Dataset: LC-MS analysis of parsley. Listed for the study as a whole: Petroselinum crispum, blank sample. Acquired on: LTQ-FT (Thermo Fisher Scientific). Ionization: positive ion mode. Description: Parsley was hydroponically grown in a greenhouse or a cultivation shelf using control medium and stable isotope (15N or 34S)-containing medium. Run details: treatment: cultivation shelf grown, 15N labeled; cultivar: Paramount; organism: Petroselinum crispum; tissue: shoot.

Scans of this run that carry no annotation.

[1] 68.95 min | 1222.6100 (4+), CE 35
766.1599   11
767.2252   6
778.2186   12
862.2874   7
878.0798   37
879.0946   24
890.0966   22
947.4855   6
978.1515   29
979.1556   10
990.1343   79
991.5276   6
1004.7987   6
1045.6625   8
1070.0232   14
1090.2173   100
1091.1831   22
1267.4150   19
1269.3271   6
1350.9104   6
1364.3854   24
1376.5524   8
1396.6707   18
1429.0844   7
1491.8374   11
1550.6746   7
1574.9945   6
1756.1223   9

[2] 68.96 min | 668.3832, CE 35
312.1588   13
339.4144   18
386.1873   17
442.4858   24
471.2812   27
489.1170   22
491.0137   24
512.7737   18
535.6204   37
567.1774   17
569.3781   18
582.2697   30
588.3824   24
595.1378   18
606.2904   48
607.8194   13
610.4638   21
626.3732   14
631.0192   25
636.6862   27
639.5107   14
640.6174   21
641.3504   13
646.3868   28
649.6425   91
650.4036   100
651.7923   73
661.1538   25

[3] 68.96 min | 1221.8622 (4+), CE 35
442.1361   3
553.7756   3
555.3385   3
565.9447   4
651.5590   4
678.0271   8
684.5439   6
746.2661   7
754.0670   3
758.0464   8
765.9027   20
778.3873   16
877.9872   39
890.1277   9
958.3348   2
964.4670   2
975.8462   2
978.0757   20
979.0548   3
990.1964   72
991.2090   6
1059.7303   3
1070.2444   5
1090.0493   100
1095.8191   3
1203.3923   2
1208.6963   3
1755.7159   4

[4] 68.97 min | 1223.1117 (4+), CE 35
564.0526   15
590.5958   17
786.7621   16
878.4340   41
890.1228   42
897.2368   20
977.8549   21
978.7844   20
990.0646   45
991.2440   35
1045.1987   43
1055.2252   40
1063.2822   15
1071.1462   18
1089.9523   100
1091.2559   68
1092.2117   21
1120.1506   16
1123.0186   17
1128.5029   21
1269.4307   17
1272.8330   41
1275.3564   25
1442.7224   27
1486.3003   25
1733.5221   16
1790.6622   16
1889.0051   25

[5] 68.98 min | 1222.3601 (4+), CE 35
665.9319   5
737.3965   7
765.8028   5
779.0609   5
788.0624   7
834.9625   5
859.0565   5
865.3767   5
866.3348   9
878.0682   43
879.1129   11
890.2612   21
969.9371   6
978.3494   25
990.0819   55
991.2759   22
1059.5845   4
1090.1279   100
1091.0852   15
1115.7407   4
1157.9143   5
1161.5016   8
1200.8909   9
1203.9186   14
1370.3066   5
1465.5674   10
1624.3141   11
1810.4783   9

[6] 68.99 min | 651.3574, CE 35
271.0511   100
433.2128   4
475.1815   3
519.1423   60
565.2101   7
633.3693   5

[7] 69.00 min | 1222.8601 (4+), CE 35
463.0974   7
586.3411   5
654.6974   6
666.3221   7
765.9156   12
777.0981   6
778.3457   16
861.1635   5
866.5035   8
867.1757   9
878.3170   20
879.0328   6
890.1698   14
978.1128   29
980.3506   7
990.1040   87
991.2346   23
1069.9991   8
1090.0701   100
1091.2136   44
1204.6298   5
1486.0472   19
1600.7031   6
1634.0824   6
1661.5912   12
1773.8615   6
1775.6915   7
1785.0990   10

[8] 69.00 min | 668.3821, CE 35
239.0434   22
283.3549   26
288.1695   24
312.9960   26
374.4505   29
450.4595   22
455.2731   53
456.3105   24
466.5549   25
485.8923   35
504.3947   59
506.4142   26
517.6188   43
534.3874   24
535.4275   21
560.3077   28
589.3757   25
600.7331   33
618.1169   47
622.5112   57
627.1725   48
632.8652   44
634.1680   22
637.5086   25
638.3174   33
640.6268   36
649.1893   79
650.2435   100

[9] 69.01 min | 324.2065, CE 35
212.1367   3
268.1605   100

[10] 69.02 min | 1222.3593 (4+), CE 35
624.0692   7
666.1346   4
715.5737   5
758.2162   4
765.8904   5
777.9767   7
866.1744   7
867.2092   5
878.2002   19
879.3093   8
890.1893   23
891.1425   4
960.4731   12
970.0936   5
978.2758   32
979.1355   13
990.2222   68
991.4055   7
1054.7886   5
1090.1295   100
1091.0902   43
1108.4532   8
1176.2183   11
1203.6045   9
1626.5449   6
1772.8297   4
1783.3651   7
1960.7731   5

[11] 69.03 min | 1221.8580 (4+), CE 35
523.3545   2
554.9984   4
729.8685   2
746.0629   3
765.7725   8
778.1869   6
858.0490   3
866.2335   8
867.2170   3
878.0217   36
958.2980   6
970.2843   3
978.1730   36
979.1757   13
990.1034   43
1024.2731   3
1038.0283   3
1044.8406   5
1070.2072   5
1071.4467   3
1074.0593   4
1087.1532   4
1090.0393   100
1091.5249   5
1159.6472   3
1203.9739   5
1204.8091   5
1357.2317   4

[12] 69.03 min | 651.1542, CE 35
271.0801   100
433.1837   5
475.2919   3
501.1521   2
519.1338   58
565.1846   5
633.2682   4

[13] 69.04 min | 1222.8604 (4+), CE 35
778.1909   8
878.1946   9
878.9938   6
890.1300   7
891.0741   5
978.2026   17
979.3025   14
990.2025   39
991.1838   7
1045.6429   7
1046.5881   8
1070.1877   10
1078.9534   16
1090.1316   100
1091.1653   22
1180.7297   8
1264.9130   8
1274.5663   9
1275.5768   5
1297.8979   14
1303.5696   12
1407.8912   7
1408.6173   5
1466.1454   5
1491.5033   20
1522.8929   5
1568.2693   7
1569.3469   5

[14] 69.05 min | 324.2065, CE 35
212.0422   3
268.1593   100

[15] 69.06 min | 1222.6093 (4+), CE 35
543.0605   5
554.9207   4
646.1989   3
665.1060   4
764.9005   10
766.1354   6
768.3811   3
778.1334   22
866.2217   5
878.2239   26
879.2106   11
890.1310   11
978.0972   32
979.2308   7
990.1201   47
991.2058   3
1044.6038   4
1045.6750   3
1090.2039   100
1091.1447   24
1108.2019   7
1189.6223   5
1369.9579   4
1491.3092   6
1574.5881   8
1670.3912   5
1774.1072   13
1912.8546   4

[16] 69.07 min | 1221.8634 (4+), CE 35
450.3568   3
554.0840   2
648.5935   6
662.1400   6
757.9490   2
766.1160   7
779.0934   5
835.1631   5
858.1183   6
865.0956   5
866.1520   6
878.0601   18
889.9965   16
958.0573   2
969.9136   3
978.2330   26
979.1649   4
990.1304   27
1090.0565   100
1090.9028   7
1140.9282   3
1143.4154   2
1149.6864   5
1203.5880   16
1325.9734   2
1523.9025   3
1780.2455   4

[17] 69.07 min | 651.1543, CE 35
271.0968   100
403.2939   3
433.0414   6
475.2331   4
519.1752   55
565.1763   4
632.3452   2
633.2020   4

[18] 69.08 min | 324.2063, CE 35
212.1222   4
268.1602   100

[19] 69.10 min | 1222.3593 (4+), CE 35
533.9519   3
560.1747   2
575.1771   3
666.2192   5
766.2039   13
778.1571   6
779.2222   3
817.5144   3
866.3033   4
866.9320   5
870.0909   2
878.1307   23
879.2382   4
890.0870   11
960.2201   4
969.9479   5
978.4552   24
979.3926   19
980.0400   6
990.1305   34
991.2100   7
1090.1541   100
1091.3191   7
1328.7054   3
1456.4375   6
1466.1661   6
1626.1919   3
1626.9280   6

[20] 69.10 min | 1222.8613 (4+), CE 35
766.7213   8
777.9755   9
779.1945   14
809.0503   8
870.0258   9
877.9076   13
879.2124   28
889.9857   15
959.2793   9
978.2173   29
979.2357   11
990.2347   80
991.3146   14
1054.6365   7
1063.8629   7
1090.0514   100
1091.0625   35
1129.3148   15
1168.5483   11
1188.6676   6
1205.0527   11
1269.3009   11
1275.7245   12
1442.4968   9
1492.0565   12
1619.2067   6
1639.9257   5
1809.2655   10

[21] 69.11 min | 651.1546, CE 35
271.1251   100
403.3212   3
433.1716   7
475.1750   3
519.2641   66
565.2349   5
632.5136   2
633.4412   3

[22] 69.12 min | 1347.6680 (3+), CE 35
709.8300   20
892.7435   15
945.8750   81
1027.3627   10
1177.9822   25
1265.2316   17
1277.6638   30
1309.7860   59
1320.5461   28
1433.4476   75
1434.3214   40
1490.8763   100
1501.8430   9
1624.8788   95
1632.7325   67
1633.8539   56
1818.4197   7
1945.2980   52

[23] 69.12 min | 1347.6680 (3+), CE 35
422.4818   46
1005.6816   16
1044.1467   22
1083.6339   21
1141.8802   12
1158.3444   11
1177.1818   45
1200.6770   14
1278.6650   12
1283.3236   21
1291.4478   36
1320.5399   25
1384.3911   42
1401.6332   13
1433.7369   96
1434.4875   100
1490.0476   28
1491.5226   49
1585.8065   14
1625.6104   17
1633.7913   53
1634.5542   48
1635.5734   23
1708.6812   42
1756.9855   17
1783.5490   25
1784.4659   13
1861.3405   39

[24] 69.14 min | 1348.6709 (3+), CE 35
495.0969   12
512.2921   77
548.7398   28
1044.4808   67
1045.4504   25
1101.9633   37
1133.2073   67
1149.7810   100
1171.2986   30
1197.7021   86
1228.6943   29
1260.5261   12
1262.9539   60
1383.8259   42
1433.9285   48
1464.9186   45
1490.2645   35
1625.1005   62
1633.8728   57
1765.4554   83
1818.7845   23

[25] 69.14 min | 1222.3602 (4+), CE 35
432.3459   4
465.2955   5
493.3323   5
594.5308   8
678.2582   4
766.0635   20
778.0913   16
779.3674   13
858.1819   7
878.1444   34
879.0981   25
890.3585   23
891.3585   12
958.2430   7
978.0499   50
979.3550   8
990.0975   55
991.3776   21
1090.1461   100
1091.3136   23
1130.7273   6
1154.5532   4
1175.8602   4
1180.4778   10
1203.5896   9
1204.2269   6
1606.9125   8
1806.6603   4

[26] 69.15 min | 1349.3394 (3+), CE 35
562.8104   11
923.4496   22
1104.3575   41
1159.1680   14
1177.2896   26
1178.5511   14
1227.3611   19
1228.0785   22
1276.1017   29
1277.0236   21
1277.6447   21
1383.9595   42
1384.5983   67
1385.3124   29
1433.5618   33
1434.3008   40
1491.3406   89
1492.5233   16
1578.5731   22
1624.6647   55
1625.4282   63
1633.9288   100
1634.9250   31
1635.5616   15
1708.1761   11
1756.8473   16
1767.7899   10
1864.8282   14

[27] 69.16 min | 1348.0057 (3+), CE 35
1367.3435   100

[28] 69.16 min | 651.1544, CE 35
271.0673   100
403.1531   2
433.0701   6
475.1723   2
519.1974   62
565.2357   7
632.3062   2
633.2999   4

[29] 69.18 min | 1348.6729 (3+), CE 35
593.3958   10
611.5330   55
684.1169   17
713.8611   12
765.5986   15
1083.8770   39
1133.4755   15
1152.2817   32
1198.3383   15
1212.7216   19
1255.5627   82
1261.1464   57
1262.1414   62
1265.0571   30
1280.4127   14
1303.0652   32
1383.4255   34
1384.5990   40
1576.2057   35
1624.6561   100
1625.6896   16
1634.0704   14
1732.2880   14
1840.2025   26

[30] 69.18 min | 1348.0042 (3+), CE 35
915.3127   24
1083.2024   14
1136.3851   61
1299.9073   27
1324.5327   100

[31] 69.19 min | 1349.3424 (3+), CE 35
388.4769   9
480.1328   11
513.2484   7
592.5278   7
594.7430   7
778.1523   12
1046.4525   7
1177.6353   8
1228.7366   9
1229.3483   11
1276.4608   13
1277.5435   23
1278.6926   8
1295.1759   10
1333.8851   12
1381.4265   5
1383.9421   22
1433.5168   7
1490.8578   100
1491.6957   18
1625.3385   11
1632.8964   10
1633.8116   67
1634.6415   18
1635.3965   6
1636.7147   7
1647.8177   13
1766.3036   8

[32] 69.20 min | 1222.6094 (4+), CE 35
442.4072   5
443.1025   5
566.0209   5
635.2161   5
666.0901   6
766.1325   5
778.1005   9
779.2974   10
858.1310   4
878.1091   30
879.0614   16
890.2572   18
891.0042   9
958.2292   5
977.9937   26
979.1121   9
990.0784   47
991.0845   21
999.6073   7
1070.1558   7
1090.1519   100
1091.1516   26
1224.4807   5
1373.3158   7
1485.7115   7
1603.7733   7
1762.3855   4
1912.8820   5

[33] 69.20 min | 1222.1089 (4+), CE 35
647.2197   3
766.2571   13
778.0506   7
858.1184   3
867.0189   2
878.1466   11
879.2346   5
890.1360   11
966.8931   5
978.1768   12
990.0270   29
990.6317   2
1069.9952   2
1090.1842   100
1091.2671   2
1162.9519   2
1198.3674   6
1203.5447   6
1408.4185   4
1476.4360   2

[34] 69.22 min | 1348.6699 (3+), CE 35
930.7341   12
1106.1143   9
1224.6184   7
1404.8529   37
1434.4298   52
1633.5616   100
1864.4889   13

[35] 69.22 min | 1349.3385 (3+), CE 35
776.0455   6
779.3181   5
868.3636   5
879.9333   5
1044.4594   8
1045.1797   5
1083.7539   11
1090.5706   6
1177.5939   6
1190.9104   6
1226.8232   5
1227.7870   17
1277.3136   16
1327.7465   16
1383.1609   11
1384.0525   37
1384.7072   6
1385.4093   5
1433.6249   48
1434.7883   15
1490.6523   100
1491.5980   68
1575.8969   5
1576.5107   8
1624.8873   5
1625.9751   11
1633.9153   90
1634.6550   18

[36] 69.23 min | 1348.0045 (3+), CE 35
1252.9314   22
1288.8442   46
1315.0925   100
1332.1499   29

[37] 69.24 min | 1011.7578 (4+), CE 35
513.2031   27
516.8772   10
628.9852   11
645.1501   12
777.0895   10
871.8271   9
921.3053   13
922.0743   39
930.5006   18
945.4592   25
993.4764   16
1045.2894   12
1089.4758   45
1090.8997   65
1091.7397   31
1138.4644   27
1139.4265   9
1141.0294   60
1141.7584   23
1177.3530   44
1197.7356   46
1198.7131   31
1226.4674   100
1227.5918   46
1228.5984   12
1349.5797   9
1383.5812   13
1434.2101   16

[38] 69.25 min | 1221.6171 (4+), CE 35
554.5401   3
555.2737   4
646.2548   4
654.9921   5
666.3989   3
678.1358   6
756.0635   3
766.1046   13
778.2982   3
858.0316   9
867.1921   6
878.0673   36
878.8735   3
890.3591   25
919.8274   5
958.3553   5
978.0833   11
979.1329   12
990.2306   49
991.0721   8
1077.8087   5
1090.0920   100
1091.1865   14
1107.5936   7
1174.8113   4
1185.9543   4
1202.2386   3
1203.7139   7

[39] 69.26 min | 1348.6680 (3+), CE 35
514.1785   10
809.3051   10
935.3020   29
1036.9043   41
1045.0154   9
1066.8386   8
1138.9292   100
1149.6475   7
1178.2429   30
1264.1687   16
1284.0242   11
1330.8707   12
1374.8112   21
1382.7720   34
1384.0806   14
1384.7446   22
1433.5291   21
1437.1022   15
1464.9662   9
1490.5933   43
1492.1659   11
1540.7185   25
1575.9061   23
1624.1877   19
1625.3002   17
1626.6250   14
1633.9380   28
1708.3883   7

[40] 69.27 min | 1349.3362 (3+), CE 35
495.4070   14
931.2281   11
1038.4375   13
1133.7498   17
1139.4619   46
1174.5903   14
1177.5577   22
1178.1841   19
1192.7786   11
1213.3480   25
1220.6863   21
1227.5907   12
1229.0054   14
1241.8088   13
1257.0830   14
1383.6471   12
1384.5790   36
1434.0106   22
1434.8715   26
1491.0463   50
1491.6648   50
1556.8761   11
1576.6630   22
1585.5955   10
1624.6450   15
1625.7869   61
1633.9741   100
1634.8021   49

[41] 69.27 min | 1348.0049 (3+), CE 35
1320.5947   51
1490.1981   100

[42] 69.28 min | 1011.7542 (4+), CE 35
495.1682   13
777.1625   21
786.4904   12
817.6094   11
831.5144   14
880.6023   22
922.7119   34
993.7462   36
1006.6865   12
1089.1776   80
1089.8541   25
1091.1221   97
1091.8425   41
1138.5457   90
1139.4222   15
1140.6664   69
1141.5582   51
1176.5985   14
1177.2498   100
1178.2795   14
1196.6487   20
1198.1436   14
1226.8837   97
1227.9700   30
1244.4858   17
1258.8093   16
1383.1024   47
1433.6073   11

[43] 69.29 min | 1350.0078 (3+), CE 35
610.5536   22
611.1997   25
625.6060   20
994.8539   23
1080.0555   16
1084.0674   42
1086.6117   32
1090.4158   22
1172.8992   51
1179.8116   21
1235.1089   14
1279.3783   44
1327.5718   21
1331.9766   15
1384.6273   12
1385.5155   38
1386.1688   26
1434.0186   47
1436.0663   31
1455.9562   26
1492.3052   43
1626.2574   100
1633.6544   19
1634.5240   51
1635.4036   61
1636.0437   37
1700.6915   28
1862.3395   23

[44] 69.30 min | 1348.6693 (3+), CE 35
631.1683   30
710.7313   18
747.9879   14
777.4427   17
828.5940   15
861.6743   13
905.8441   10
940.4263   12
1035.1255   35
1083.9045   14
1134.6111   17
1234.4163   15
1246.8881   13
1288.7557   18
1320.2314   25
1383.7648   45
1434.7487   14
1491.3199   100
1575.5079   35
1624.9515   50
1625.9194   12
1632.8724   45
1633.5049   37
1634.3397   51
1635.3060   15
1707.9645   11
1756.6018   26
1766.0450   21

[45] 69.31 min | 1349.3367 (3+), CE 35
495.9695   13
513.2443   11
638.4655   16
1017.6382   11
1018.4546   16
1083.8774   29
1133.1265   33
1139.1754   60
1172.3938   25
1178.2841   10
1228.1127   12
1294.3500   25
1383.0054   17
1383.8916   28
1433.9131   37
1438.8556   12
1443.8097   12
1490.6410   40
1491.3668   58
1577.5570   12
1615.8606   12
1625.2709   59
1633.6031   62
1634.7069   100
1707.9681   15
1765.7994   17
1766.7726   17
1782.9271   14

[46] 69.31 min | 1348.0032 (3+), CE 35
434.3016   12
899.0511   24
945.5040   28
1326.8121   71
1330.0708   43
1490.4099   58
1491.0848   41
1549.1312   100

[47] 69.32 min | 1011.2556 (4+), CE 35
629.2311   15
777.2588   36
807.0166   9
922.7527   42
930.5635   12
931.3826   10
956.3091   14
994.5536   13
1044.4742   10
1048.0627   14
1077.7389   24
1084.4707   9
1089.1216   73
1089.9226   18
1090.8899   55
1091.7439   60
1138.5349   20
1139.1354   16
1140.8234   32
1177.2957   34
1178.0398   17
1197.0144   12
1198.0286   12
1198.7043   12
1226.5991   100
1227.6256   39
1349.7482   11
1374.7772   10

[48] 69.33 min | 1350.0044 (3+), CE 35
586.7841   31
687.6077   22
732.1730   38
1084.4695   48
1085.1218   26
1090.6619   31
1092.8667   36
1106.7158   42
1134.2289   55
1147.8848   26
1195.5059   25
1322.0706   36
1384.3812   31
1434.6310   100
1483.3051   31
1490.2603   22
1491.9677   89
1524.9406   25
1525.8065   25
1625.7395   30
1626.4247   97
1627.0771   92
1628.8217   32
1634.5768   100
1635.2875   43
1636.0663   62
1708.9741   65
1772.4993   38

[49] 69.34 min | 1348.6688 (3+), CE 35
759.2532   19
850.8530   18
899.9540   22
902.5471   15
1017.6630   31
1083.4471   24
1089.3054   16
1092.8875   36
1125.7396   21
1138.9851   25
1197.8387   16
1226.8339   16
1236.6560   40
1276.8289   18
1277.4840   18
1283.2697   22
1321.3702   36
1332.7736   47
1383.4460   100
1384.3018   63
1433.4132   15
1490.7645   74
1553.9933   21
1585.2493   24
1608.4906   14
1624.9147   70
1633.0103   31
1634.0015   30

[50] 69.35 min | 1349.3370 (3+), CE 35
777.4393   16
946.7738   9
1084.0104   39
1089.9260   14
1132.8685   30
1139.0305   10
1143.6343   9
1227.6348   19
1228.3402   10
1261.4180   8
1267.1420   13
1289.3983   14
1321.9581   14
1383.9065   40
1422.5631   8
1449.7958   13
1490.1781   19
1490.8326   45
1491.7157   22
1576.6554   16
1584.9973   13
1624.7714   17
1625.8322   25
1633.8143   86
1634.7501   100
1635.8442   16
1699.0852   11
1863.0905   8

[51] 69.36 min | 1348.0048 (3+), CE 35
999.4202   33
1185.9368   52
1213.6364   43
1489.7196   84
1633.0327   100
